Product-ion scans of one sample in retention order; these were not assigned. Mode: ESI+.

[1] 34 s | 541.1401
MZ  RA
398.047  115
397.042  253
379.029  387
365.105  142
337.022  150
301.002  109
296.012  140
295.010  239
277.002  999
275.002  127
261.032  106
258.993  103
253.009  88
236.992  119
216.976  161
198.964  94
138.056  109
97.027  94

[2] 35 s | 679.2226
MZ  RA
367.109  43
366.110  139
365.106  999
337.102  103

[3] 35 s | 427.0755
MZ  RA
279.038  999
261.029  611
259.036  59
255.032  61
237.029  77
219.017  123
213.005  121
207.024  52
203.013  62
201.008  171
195.013  158
191.030  60
189.007  101
170.998  82
158.996  129
143.002  56
138.052  105
97.026  54

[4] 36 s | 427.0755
MZ  RA
321.049  131
297.051  159
280.038  177
279.039  999
261.025  509
237.027  157
219.018  91
213.009  116
203.018  93
201.008  98
195.997  52
194.994  118
191.019  81
189.006  68
185.015  67
170.997  265
158.994  64
98.973  50

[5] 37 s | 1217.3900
MZ  RA
877.307  42
876.293  101
705.212  63
704.716  83
704.213  94
534.158  130
533.653  175
533.154  636
366.144  44
365.108  136
363.103  77
362.095  999
360.149  46
343.124  106
325.109  61

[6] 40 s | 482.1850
MZ  RA
366.107  81
332.088  72
280.029  64
273.041  76
267.059  68
247.051  79
243.026  80
231.022  65
225.034  101
201.022  78
200.049  87
189.018  68
187.023  68
176.965  108
154.943  64
141.074  72
140.068  999
120.083  65

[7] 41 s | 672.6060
MZ  RA
622.020  105
483.111  88
363.107  204
362.098  999
353.094  589
333.052  97
332.080  138
321.050  274
281.070  307
279.039  115
272.066  518
263.062  302
261.027  138
251.053  78
219.020  78
200.049  74
191.039  357
182.034  130

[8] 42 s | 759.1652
MZ  RA
604.142  182
603.144  473
484.104  139
483.104  838
437.057  126
435.055  665
419.042  121
418.056  168
417.046  242
393.069  102
365.101  157
362.092  112
323.057  84
321.050  999
297.048  112
280.036  84
279.040  361
261.027  187

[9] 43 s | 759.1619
MZ  RA
604.154  130
603.150  539
484.110  236
483.101  999
438.057  118
437.054  185
435.057  734
419.046  293
418.051  118
417.051  218
393.069  117
381.076  101
375.056  112
365.118  122
322.049  106
321.048  700
279.041  750
261.029  504

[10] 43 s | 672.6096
MZ  RA
622.026  124
483.103  95
380.018  50
365.105  61
363.092  66
362.095  999
353.093  214
344.087  69
321.047  135
281.072  239
272.065  369
264.057  51
263.059  142
242.054  61
210.040  46
200.042  152
195.025  46
191.038  173

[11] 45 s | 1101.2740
MZ  RA
761.201  97
761.165  75
759.164  478
723.188  275
665.458  78
663.167  107
604.147  233
603.145  999
592.082  71
554.824  71
507.080  68
484.097  83
483.100  182
437.066  76
435.055  315
366.107  109
365.108  123
321.072  101

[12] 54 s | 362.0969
MZ  RA
337.202  485
305.092  244
279.046  335
272.059  244
261.025  511
247.082  228
201.006  290
200.043  340
195.020  280
191.039  999
182.035  759
163.074  470
161.017  304
150.029  219
127.044  249
119.019  428
97.026  651
85.027  231

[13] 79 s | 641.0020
MZ  RA
602.026  999
546.177  147
538.863  149
527.075  157
487.480  147
427.072  160
417.979  176
407.063  153
404.979  155
399.176  151
380.855  172
343.984  151
305.108  235
299.036  287
287.024  166
171.109  164
167.060  159

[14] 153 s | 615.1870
MZ  RA
338.109  173
337.104  999
301.070  113

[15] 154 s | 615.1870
MZ  RA
338.107  167
337.105  999
301.074  110

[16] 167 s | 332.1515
MZ  RA
329.930  60
313.206  86
275.152  52
273.094  45
269.089  46
251.937  43
237.107  51
230.989  50
221.032  46
217.959  45
215.023  44
208.029  54
203.023  47
173.014  53
150.089  65
150.063  68
149.058  999
105.033  434

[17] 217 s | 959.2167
MZ  RA
858.909  61
858.639  47
858.398  45
385.242  54
287.182  118
286.175  999
211.145  254
189.125  60
183.149  121

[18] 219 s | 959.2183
MZ  RA
859.183  53
858.910  67
858.661  90
858.400  68
830.628  64
826.133  54
801.738  64
717.074  53
693.464  58
590.832  56
440.927  55
287.178  167
286.177  999
284.174  62
211.143  187
189.124  77
187.139  81
183.148  270

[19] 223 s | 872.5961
MZ  RA
863.924  101
854.447  108
752.106  92
724.816  98
428.216  105
287.185  97
286.174  999
244.097  240
228.172  102
212.145  117
211.142  279
189.124  133
189.088  91
185.125  103
183.147  275
157.132  317
139.057  101
101.070  123

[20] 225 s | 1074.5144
MZ  RA
1064.473  52
1011.780  46
979.460  81
903.080  47
902.399  43
813.051  40
797.784  58
779.992  46
774.984  43
741.996  41
615.241  54
385.242  62
287.178  223
286.176  999
213.160  40
212.145  65
211.143  186
183.146  160

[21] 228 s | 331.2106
MZ  RA
331.209  158
329.204  74
313.207  56
311.189  40
293.171  41
268.983  40
247.092  46
241.876  41
229.079  40
225.922  43
213.003  50
160.099  41
151.013  42
150.061  45
149.061  999
107.043  43
105.033  235

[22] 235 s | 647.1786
MZ  RA
644.993  66
644.008  361
622.034  75
525.017  46
520.165  49
515.025  56
474.946  46
472.025  53
459.977  52
415.404  53
385.050  72
376.194  45
338.105  201
337.106  999
335.057  134
334.061  160
333.063  695
307.009  59

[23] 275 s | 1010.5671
MZ  RA
933.524  324
862.472  307
622.390  341
572.835  341
509.309  416
448.225  417
426.239  556
396.220  534
325.185  999
280.163  350
252.108  344
211.145  321
205.118  345
197.128  477
183.148  417
169.133  407
143.116  359
136.076  327

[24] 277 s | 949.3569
MZ  RA
862.474  224
762.446  265
729.404  232
663.376  235
552.321  227
453.244  592
448.230  202
423.297  230
354.178  612
310.212  565
228.134  236
226.119  519
214.155  205
213.158  734
211.143  487
205.118  264
185.165  559
183.148  999

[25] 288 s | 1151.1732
MZ  RA
1144.629  201
942.493  231
890.555  202
776.462  363
682.363  339
584.813  426
584.307  496
578.295  284
566.334  227
453.244  327
410.243  381
367.234  346
340.170  400
282.179  243
244.163  321
226.119  999
211.143  245
183.148  447

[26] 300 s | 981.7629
MZ  RA
946.534  176
862.480  170
624.372  237
598.301  163
511.288  167
470.238  159
436.257  207
354.178  303
327.167  172
323.171  244
226.151  156
226.119  999
217.133  154
211.143  518
198.124  184
183.148  454
129.100  184
110.070  192

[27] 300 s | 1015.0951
MZ  RA
946.534  174
862.475  252
624.369  212
598.301  308
511.283  179
453.249  221
436.255  287
355.180  201
354.177  241
323.173  262
245.130  187
226.117  999
211.146  555
198.122  223
197.129  180
186.076  177
183.149  600
138.054  194

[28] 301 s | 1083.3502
MZ  RA
624.370  219
598.305  174
511.279  166
453.245  182
436.253  186
410.235  181
354.179  200
339.205  391
323.174  170
309.150  176
245.129  165
242.143  177
227.120  340
226.119  999
211.144  488
204.087  190
183.147  310
136.073  164

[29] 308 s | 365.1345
MZ  RA
363.214  71
349.052  53
285.996  47
273.132  49
255.113  133
241.090  90
240.130  50
238.105  331
237.101  999
219.091  240
214.054  51
207.883  46
201.079  126
198.995  47
195.045  47
183.076  105
179.990  55
143.976  51

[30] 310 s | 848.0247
MZ  RA
624.368  134
507.224  172
410.235  158
397.223  130
354.173  368
342.177  129
340.159  132
327.170  242
268.166  142
245.131  202
240.102  132
228.137  141
226.118  999
211.143  186
203.124  158
198.121  183
183.150  659
110.072  253

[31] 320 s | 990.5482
MZ  RA
697.356  169
640.381  170
572.819  177
485.283  177
436.256  168
410.241  153
354.175  157
340.152  160
339.202  156
327.168  263
325.186  164
323.172  200
309.157  201
226.117  999
211.143  501
198.124  227
183.146  485
115.087  228

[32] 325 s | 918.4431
MZ  RA
893.512  163
753.450  187
663.405  165
640.379  215
624.363  173
511.282  206
436.247  238
354.175  330
327.166  285
323.166  244
298.176  183
280.167  227
243.143  206
226.117  999
184.148  296
183.149  330
169.134  239
159.094  193

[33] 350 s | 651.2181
MZ  RA
602.020  110
575.061  67
538.010  69
531.096  71
520.084  69
514.856  71
437.195  95
415.738  64
386.477  86
356.892  84
346.116  78
338.109  300
337.104  999
330.959  65
300.970  65
266.956  80
248.045  89
136.918  77

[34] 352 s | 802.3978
MZ  RA
762.252  53
748.945  52
622.030  94
557.305  53
556.309  136
407.022  56
392.029  62
354.846  50
338.276  211
337.273  999
291.051  51
250.048  64
226.119  67
221.034  81
220.037  334
188.098  51
134.063  57
105.070  55

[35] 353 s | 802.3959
MZ  RA
669.063  55
657.370  53
622.029  53
578.507  55
556.308  66
430.109  67
363.888  50
338.278  229
337.272  999
297.897  50
288.141  49
268.070  50
255.086  50
250.042  64
221.041  58
220.038  374
136.075  71
109.106  62

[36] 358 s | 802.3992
MZ  RA
802.408  59
766.372  76
604.319  84
587.318  52
586.313  109
568.306  61
557.305  175
556.301  640
539.292  70
538.294  261
338.279  205
337.273  999
294.073  100
220.036  152
206.104  59
188.091  68
152.069  124
140.068  79

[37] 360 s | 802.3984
MZ  RA
802.392  104
766.377  70
586.308  160
558.308  133
557.311  180
556.304  753
539.294  89
538.289  302
350.142  74
339.286  89
338.277  245
337.273  999
294.074  137
220.040  140
188.094  129
170.079  161
152.072  198
140.070  185

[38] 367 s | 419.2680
MZ  RA
401.260  44
283.140  106
266.134  109
265.131  999
248.124  54
247.121  535
229.111  173
211.101  105

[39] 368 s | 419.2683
MZ  RA
401.255  60
283.141  150
266.138  115
265.132  999
249.135  47
248.131  58
247.121  601
229.110  155
211.102  134
149.056  42

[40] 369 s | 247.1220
MZ  RA
247.123  999
229.117  380
229.074  165
211.102  261
211.065  111
199.059  124
191.106  106
190.963  91
177.095  90
143.001  116
136.942  85
129.023  90
124.088  86
84.961  131

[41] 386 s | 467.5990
MZ  RA
413.975  144
348.088  79
335.193  145
328.135  89
324.151  82
313.159  98
311.171  86
298.203  84
294.170  159
293.161  320
277.157  145
276.152  85
275.152  999
257.144  153
239.132  199
185.047  115
167.015  75
146.018  82

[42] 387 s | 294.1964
MZ  RA
276.157  155
275.152  999
257.217  85
257.143  223
240.131  41
239.132  292
223.049  182
185.028  43
167.022  345
153.003  57
149.012  297
131.001  360
121.099  46
112.027  124
105.035  40
98.972  41
95.087  109
83.088  46

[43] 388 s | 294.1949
MZ  RA
276.153  182
275.153  999
271.095  53
257.215  62
257.143  388
239.132  181
223.046  210
185.037  68
183.173  67
167.023  291
153.005  76
149.011  308
137.024  53
131.001  248
116.982  78
113.029  73
112.992  68
100.990  78

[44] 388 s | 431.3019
MZ  RA
350.193  123
349.190  517
331.181  674
294.202  249
293.163  400
276.153  277
275.153  999
257.209  119
257.145  235
239.133  270
224.054  192
223.050  820
203.111  243
167.022  493
149.013  182
131.001  302
112.989  144
112.027  202

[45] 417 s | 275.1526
MZ  RA
275.154  999
258.145  33
257.143  286
256.264  15
241.164  16
240.135  22
239.132  157
223.153  17
165.010  13
146.994  15

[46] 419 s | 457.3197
MZ  RA
311.175  58
294.165  78
293.164  468
277.183  47
276.157  174
275.153  999
258.142  44
257.142  283
239.130  134

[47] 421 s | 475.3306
MZ  RA
294.167  96
293.165  509
277.148  51
276.158  103
275.152  999
258.144  43
257.142  242
240.136  44
239.130  92

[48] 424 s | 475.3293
MZ  RA
371.173  69
363.185  68
318.992  53
311.178  64
311.075  54
294.167  133
293.163  643
279.133  59
277.028  60
276.156  59
275.152  999
257.141  130
246.993  51
239.135  122
165.088  48
134.972  51
130.913  53
111.043  50

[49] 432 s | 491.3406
MZ  RA
441.811  46
433.118  43
311.191  45
309.178  43
302.169  185
301.167  999
284.161  84
283.156  910
271.056  41
270.076  41
265.149  299

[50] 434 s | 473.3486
MZ  RA
377.217  413
360.216  127
359.209  308
322.728  153
322.222  175
321.194  222
304.187  165
303.184  999
285.242  142
285.172  359
267.163  103
226.132  143
223.050  663
217.126  300
167.021  254
149.012  300
131.001  181
112.029  275

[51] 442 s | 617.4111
MZ  RA
558.022  389
540.007  999
477.983  187
461.735  166
375.229  159
365.125  162
337.097  360
335.181  184
333.175  833
321.188  237
317.177  181
316.166  275
315.164  813
295.042  189
289.936  170
276.804  173
215.008  171
174.990  194

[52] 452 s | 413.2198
MZ  RA
373.232  52
356.211  69
339.232  68
337.203  58
330.237  52
330.204  71
329.198  619
313.189  55
312.199  233
311.188  999
303.181  64
293.182  306
255.042  58
238.030  55
231.049  77
202.969  50
176.998  53
153.994  53

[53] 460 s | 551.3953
MZ  RA
393.232  104
374.757  350
374.258  948
355.217  410
338.274  87
338.209  216
337.275  117
337.207  999
320.195  133
319.195  457
263.236  110
243.145  208
206.125  195
198.122  77
197.119  400
167.023  326
149.011  197
131.002  182

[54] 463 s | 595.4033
MZ  RA
336.192  155
335.189  999
318.182  131
317.178  628

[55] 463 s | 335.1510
MZ  RA
333.163  128
318.181  256
317.177  999
201.009  113
190.995  133
189.003  177
187.018  103
185.009  214
176.981  160
174.989  122
170.990  110
165.000  151
157.021  112
156.990  105
156.978  116
154.998  141
140.986  210
116.981  118

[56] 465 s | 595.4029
MZ  RA
337.198  54
336.192  197
335.189  999
318.184  181
317.179  732

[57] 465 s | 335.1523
MZ  RA
333.159  163
318.188  257
317.180  999
245.108  109
189.009  214
187.020  111
177.023  122
174.991  267
170.997  150
168.978  115
165.019  151
165.000  132
154.966  110
149.008  112
143.002  159
140.984  116
131.001  217
81.068  148

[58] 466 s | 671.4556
MZ  RA
671.452  118
669.327  46
393.231  92
358.214  43
355.212  76
341.201  63
338.204  102
337.205  656
336.190  204
335.188  999
319.197  197
318.180  111
317.179  684

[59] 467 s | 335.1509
MZ  RA
333.278  119
318.184  237
317.179  999
215.022  148
201.005  110
189.006  402
185.008  256
178.976  134
177.018  151
174.986  297
170.994  186
168.978  108
165.004  205
161.011  118
143.002  252
140.985  250
128.984  126
105.037  153

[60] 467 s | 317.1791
MZ  RA
317.180  999
315.194  171
315.173  179
313.158  115
226.059  105
217.075  115
199.061  104
197.086  130
189.043  102
187.045  91
183.013  95
165.008  537
164.036  117
149.058  474
149.001  142
146.997  227
137.024  101
105.033  935

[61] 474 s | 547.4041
MZ  RA
330.204  158
329.199  999
312.194  189
311.190  927
293.179  236

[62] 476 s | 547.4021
MZ  RA
331.241  44
330.204  166
329.200  999
319.251  40
312.197  216
311.188  961
294.184  70
293.177  396
253.082  41
140.066  88

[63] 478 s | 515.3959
MZ  RA
406.254  63
405.252  251
387.243  464
350.760  213
350.259  494
332.219  89
331.216  999
313.269  106
313.203  167
296.197  77
295.195  174
240.144  98
231.141  402
223.049  555
167.024  126
149.014  109
131.002  124
112.028  90

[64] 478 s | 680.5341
MZ  RA
354.270  89
353.266  999
350.759  125
350.257  281
231.143  75

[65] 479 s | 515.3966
MZ  RA
405.250  242
388.242  99
387.243  509
351.258  72
350.758  283
350.259  669
332.216  155
331.217  999
313.271  75
313.206  340
296.198  87
295.198  163
231.144  390
223.049  625
167.023  144
149.011  232
131.001  108
112.028  126

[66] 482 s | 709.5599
MZ  RA
380.284  158
379.281  828
377.266  46
355.272  48
354.270  142
353.266  999
184.073  63

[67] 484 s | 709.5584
MZ  RA
380.285  209
379.282  999
354.269  180
353.266  842
184.073  53

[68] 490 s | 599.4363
MZ  RA
356.221  77
355.216  180
338.209  274
337.206  999
319.197  224

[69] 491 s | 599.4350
MZ  RA
356.227  49
355.214  134
338.209  179
337.205  999
320.195  61
319.196  216

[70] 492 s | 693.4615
MZ  RA
413.229  121
356.193  126
355.194  239
339.163  452
338.170  209
338.111  242
337.169  999
337.104  652
335.159  328
334.165  155
269.084  129
239.055  330
225.043  388
203.020  240
199.025  153
190.999  165
189.006  227
167.036  128

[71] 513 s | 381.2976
MZ  RA
213.040  153
203.021  571
199.026  205
195.068  149
191.002  283
189.006  999
187.008  209
185.010  599
174.991  579
172.991  165
170.995  342
161.012  151
153.019  198
151.006  164
149.011  219
142.999  166
140.985  145
131.001  230

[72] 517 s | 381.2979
MZ  RA
381.295  509
205.015  232
203.022  519
199.027  347
195.069  289
190.999  330
189.004  999
187.005  298
185.009  918
181.053  349
176.985  393
174.989  705
170.994  373
161.009  318
151.004  324
149.010  299
142.999  307
130.999  265

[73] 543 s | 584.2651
MZ  RA
365.107  40
301.146  51
300.145  269
299.140  999
286.135  126
271.108  49
227.118  110

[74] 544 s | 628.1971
MZ  RA
429.090  90
373.117  83
371.105  144
360.030  106
359.027  431
357.070  233
356.070  246
355.070  999
341.023  83
300.060  285
299.061  499
287.008  99
285.013  185
281.050  177
266.999  156
225.043  212
224.066  82
223.064  458

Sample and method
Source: Homo sapiens
Mass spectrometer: maXis
Run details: clinical group: healthy; material: breast milk; extract: methanol-water (4:1); method: positive ESI, C18 RP-UPLC, maXis Impact, 5 uL injection
